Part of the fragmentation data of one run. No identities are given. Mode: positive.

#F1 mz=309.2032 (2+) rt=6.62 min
51.380 5
57.480 6
59.647 7
66.851 6
134.262 7
164.921 8
271.987 7
290.898 7
309.202 100

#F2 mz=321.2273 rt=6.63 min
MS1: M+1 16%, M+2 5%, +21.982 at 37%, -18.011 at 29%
98.984 100
104.992 56
112.852 59
150.190 56
211.884 52
314.106 55

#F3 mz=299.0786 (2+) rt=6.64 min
283.049 8
285.028 16
301.059 100

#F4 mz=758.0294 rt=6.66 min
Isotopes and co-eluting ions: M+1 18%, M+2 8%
73.938 80
133.850 100
146.133 90
281.329 97
325.862 98

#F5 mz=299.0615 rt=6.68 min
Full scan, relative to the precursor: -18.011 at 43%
73.047 10
80.947 6
91.058 7
95.085 5
113.842 6
197.801 5
227.040 9
267.017 7
268.996 22
282.144 6
283.049 40
285.027 100
299.061 23

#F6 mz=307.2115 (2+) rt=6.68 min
50.149 4
52.372 4
98.762 5
164.920 100
167.542 5
171.013 23
187.897 6
190.195 5
209.943 5
223.117 7
239.111 5

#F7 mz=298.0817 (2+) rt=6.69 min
267.999 3
282.050 11
284.030 18
300.061 100

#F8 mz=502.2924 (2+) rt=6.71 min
67.054 27
69.070 11
79.054 23
81.070 27
91.054 26
93.070 25
95.085 30
105.070 20
107.085 17
117.070 14
119.085 28
121.101 22
129.054 17
131.086 11
133.101 16
161.132 11
203.179 23
361.273 100

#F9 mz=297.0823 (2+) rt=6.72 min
91.057 3
266.998 3
281.050 10
283.030 20
299.061 100

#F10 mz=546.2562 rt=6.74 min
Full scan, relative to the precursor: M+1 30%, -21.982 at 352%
69.046 4
89.028 4
89.060 5
124.937 48
142.948 11
167.979 74
184.072 7
185.990 37
224.909 5
293.274 5
349.211 6
485.203 52
503.212 18
546.256 100

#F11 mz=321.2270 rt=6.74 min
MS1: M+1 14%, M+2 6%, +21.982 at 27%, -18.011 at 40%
51.981 40
91.989 49
98.984 100
170.166 51

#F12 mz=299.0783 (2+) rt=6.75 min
268.996 4
283.049 9
285.028 16
301.059 100

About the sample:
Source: Homo sapiens
Acquired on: Thermo Q Exactive Orbitrap
Material: lung cancer cells
Time: 24 hours
Strain: A549
Genotype: wild type
Treatment: 13C3 serine tracer
Method: reversed phase C18, positive mode
Study: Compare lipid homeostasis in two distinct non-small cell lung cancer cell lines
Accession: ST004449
